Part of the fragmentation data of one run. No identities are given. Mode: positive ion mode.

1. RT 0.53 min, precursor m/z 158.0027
125.0027:100 106.9923:87 97.0081:60 78.9977:20 111.9687:11 129.9790:3 158.0029:3 98.0970:2

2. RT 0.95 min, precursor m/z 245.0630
245.0635:100 138.0550:5 116.0707:5 126.0550:5 168.0656:5 102.0554:4 144.0657:4 203.1023:4 227.1032:4 110.0606:4 185.0951:4 86.0969:4 84.0451:3 128.0708:3

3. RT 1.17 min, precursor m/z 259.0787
259.0788:100 241.1203:5 110.0604:4 114.0553:4 146.0816:4 84.0449:4 115.0394:3 111.0442:3 81.0340:3 128.0709:3 99.0445:3 83.0497:3 126.0555:3 98.0604:3

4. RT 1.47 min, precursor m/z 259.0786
259.0789:100 241.1180:6 110.0604:6 138.0550:5 111.0446:5 199.1098:5 84.0450:4 126.0555:4 128.0710:4 82.0657:4 170.0814:4 95.0497:4 83.0498:4 107.0863:4

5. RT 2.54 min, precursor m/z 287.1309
243.1412:100 166.0495:4 113.0423:4 93.0705:3 107.0858:3 119.0857:3 131.0856:3 111.0444:3 75.0269:2 83.0497:2 91.0547:2 110.0603:2 79.0547:2

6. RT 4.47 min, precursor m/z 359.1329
279.2062:100 324.1149:84 341.1147:76 100.0761:75 324.1510:59 342.1244:59 235.0954:54 296.1201:54 220.1691:51 135.0806:51 93.0704:48 278.1099:45 177.0910:45 161.0964:44

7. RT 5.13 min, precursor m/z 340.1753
175.1118:100 203.1067:97 323.1501:69 88.0399:66 305.1388:61 308.1134:41 322.1294:35 95.0860:34 277.1439:32 294.1706:31 259.1335:29 280.1188:29 133.1012:28 262.1087:28

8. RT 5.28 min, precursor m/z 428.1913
393.1543:100 347.1491:69 375.1434:62 315.1228:53 411.1698:51 428.1976:51 333.1337:47 365.1599:47 361.1285:45 287.1280:42 329.1385:38 379.1395:35 301.1436:34 273.1123:31

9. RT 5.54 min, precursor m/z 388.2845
388.2858:100 353.1601:16 335.1491:14 353.1227:13 293.1024:13 325.1287:11 307.1543:11 275.1282:10 293.1385:10 321.1335:9 311.1126:8 247.1323:8 247.0963:8 321.0969:8

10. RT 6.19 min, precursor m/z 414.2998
414.3018:100 379.1767:18 379.1379:13 361.1655:11 319.1182:11 333.1706:10 351.1445:10 365.1237:9 301.1442:9 319.1550:8 397.1485:8 397.1880:8 273.1130:8 347.1127:8

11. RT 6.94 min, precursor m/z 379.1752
379.1759:100 301.1437:68 361.1652:64 255.1376:54 283.1332:52 241.1225:52 315.1592:48 362.1665:43 343.1544:42 333.1700:42 213.1276:41 273.1492:40 215.1068:40 347.1499:37

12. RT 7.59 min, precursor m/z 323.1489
323.1479:100 245.1173:71 291.1234:68 231.1014:65 263.1283:63 203.1067:60 217.1223:57 181.0859:49 157.1011:45 305.1755:43 185.0963:40 189.0912:40 249.1118:38 217.0865:37

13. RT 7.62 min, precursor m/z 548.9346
468.9780:100 174.0676:17 299.9640:16 548.9359:13 169.0131:10 300.9726:10 175.0755:9 186.0156:7 467.9698:4 95.0498:3 105.0708:2 95.0861:2

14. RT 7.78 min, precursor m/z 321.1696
321.1682:100 303.1594:79 302.7130:65 243.1378:62 139.0754:56 302.2113:54 115.0756:47 201.0909:46 261.1488:43 275.1645:40 145.1012:39 93.0704:38 173.0961:36 257.1537:36

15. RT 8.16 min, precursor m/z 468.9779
468.9779:100 174.0675:32 169.0132:16 175.0753:10 186.0159:4 326.9510:2 146.0725:2 300.9722:2 168.0053:2 131.0490:1 145.0648:1 209.0443:1 327.0497:1 324.0623:1

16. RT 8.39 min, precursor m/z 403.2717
260.2371:100 119.0858:82 95.0860:72 81.0707:70 385.2016:68 126.0319:64 105.0702:58 145.1015:55 131.0855:53 371.1494:53 173.0954:51 159.1174:48 91.0549:48 283.1328:48

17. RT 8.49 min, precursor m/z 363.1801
363.1789:100 285.1485:68 303.1591:60 143.0703:60 345.1696:55 331.1539:54 257.1536:47 115.0755:43 107.0860:42 271.1328:39 243.1379:38 157.1009:37 225.1270:35 171.1165:34

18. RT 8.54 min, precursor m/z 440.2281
345.1697:100 391.1775:98 373.1643:94 313.1432:83 405.1915:80 285.1489:66 184.0733:56 331.1536:54 327.1585:54 423.1616:49 423.2112:48 271.1333:46 359.1481:44 363.1815:44

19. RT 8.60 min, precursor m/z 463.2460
119.0858:100 105.0703:93 107.0860:82 95.0860:81 95.0496:76 145.1012:71 81.0705:71 159.1170:68 93.0706:68 133.1010:65 79.0549:63 121.1015:61 157.1014:59 131.0858:57

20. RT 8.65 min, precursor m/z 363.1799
363.1786:100 285.1487:97 303.1595:74 245.1169:69 331.1543:64 345.1698:57 157.1012:49 119.0859:48 243.1373:48 271.1335:47 257.1533:45 143.0704:45 211.1120:45 105.0704:44

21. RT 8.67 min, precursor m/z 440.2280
391.1778:100 345.1701:93 373.1646:86 405.1902:81 313.1435:73 331.1541:71 285.1482:68 363.1810:63 423.2065:61 327.1593:60 299.1277:55 271.1330:51 299.1649:49 267.1376:48

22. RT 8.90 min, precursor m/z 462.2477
462.2519:100 444.2422:54 107.0858:45 133.1013:43 93.0705:40 81.0706:38 161.0960:37 95.0862:37 109.0654:36 445.2324:35 119.0857:34 95.0498:33 173.0965:32 145.1016:32

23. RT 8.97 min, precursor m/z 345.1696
345.1683:100 299.1639:33 285.1486:32 327.1584:32 225.1275:26 267.1378:26 133.1012:24 211.1123:22 157.1012:21 145.1006:21 327.1964:20 313.1436:20 105.0702:20 119.0858:19

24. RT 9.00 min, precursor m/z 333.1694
333.1685:100 301.1441:63 273.1487:31 217.0860:29 213.1273:26 315.1591:26 255.1375:25 315.1963:24 171.1165:23 107.0858:23 157.1011:23 227.1428:21 199.1119:20 119.0857:20

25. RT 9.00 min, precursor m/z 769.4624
769.4629:100 709.4417:31 691.4314:12 673.4205:4 751.4550:3 655.4108:2 248.2008:1 112.1122:1 93.0691:1

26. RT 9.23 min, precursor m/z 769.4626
769.4636:100 709.4420:30 691.4324:13 751.4514:5 673.4222:4 655.4106:2 79.0549:1 112.1128:1 93.0706:1 230.1903:1 95.0498:1 107.0859:1 119.0857:1 98.0970:1

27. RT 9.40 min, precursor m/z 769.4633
769.4631:100 709.4419:29 691.4310:12 673.4204:5 751.4515:4 655.4120:2 248.2018:1 93.0706:1 98.0971:1 119.0861:1 387.2656:1 95.0499:1 91.0548:1 131.0859:1

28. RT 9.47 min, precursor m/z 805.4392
805.4413:100 709.4460:14 149.0962:11 93.0704:10 95.0495:10 145.1005:10 111.0441:9 312.2531:9 107.0856:8 121.0638:8 618.7886:8 117.0704:8 86.0412:7 107.0499:7

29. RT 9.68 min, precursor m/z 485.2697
285.2422:100 139.0155:39 405.2399:14 95.0860:7 213.0522:7 177.0311:5 85.1017:4 81.0704:4 109.1015:4 485.2712:3 201.0345:3 98.9846:3 121.0684:3 211.2055:2

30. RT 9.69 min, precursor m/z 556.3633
556.3648:100 135.0803:13 93.0705:12 107.0860:11 81.0705:11 121.1012:11 109.0651:11 119.0856:9 95.0496:9 133.1017:8 79.0549:8 105.0705:8 95.0862:8 145.1017:7

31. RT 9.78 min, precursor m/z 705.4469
705.4476:100 645.4251:15 149.0964:12 304.2995:12 184.0737:12 109.0651:11 93.0708:11 95.0860:10 305.3028:10 95.0499:10 91.0548:10 105.0702:10 79.0548:9 91.9514:9

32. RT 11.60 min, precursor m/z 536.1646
299.0616:100 167.0554:27 149.0448:19 344.9763:16 281.0506:16 91.0578:12 415.0366:12 359.0283:9 239.0948:8 283.0304:7 225.0428:5 223.0636:4 503.1068:4 221.0843:3

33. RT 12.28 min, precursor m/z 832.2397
355.0700:100 299.0616:83 91.0579:67 239.0950:54 285.0097:39 167.0556:30 225.0433:27 221.0843:26 359.0284:25 149.0451:22 373.0807:14 344.9777:13 281.0512:13 415.0371:10

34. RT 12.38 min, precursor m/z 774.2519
355.0699:100 91.0579:80 299.0614:73 285.0095:59 359.0287:58 371.1005:28 225.0424:25 429.0885:19 268.9782:17 223.0635:16 167.0553:14 373.0800:14 281.0509:11 303.0211:11

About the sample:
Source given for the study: environmental samples
MS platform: Q Exactive
Preparation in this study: Seawater dissolved organic matter extracted by solid-phase extraction on PPL cartridges; analysed by LC-MS on a Q Exactive.
Material: seawater dissolved organic matter
Setting: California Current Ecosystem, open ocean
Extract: solid-phase extraction, PPL cartridge
Study: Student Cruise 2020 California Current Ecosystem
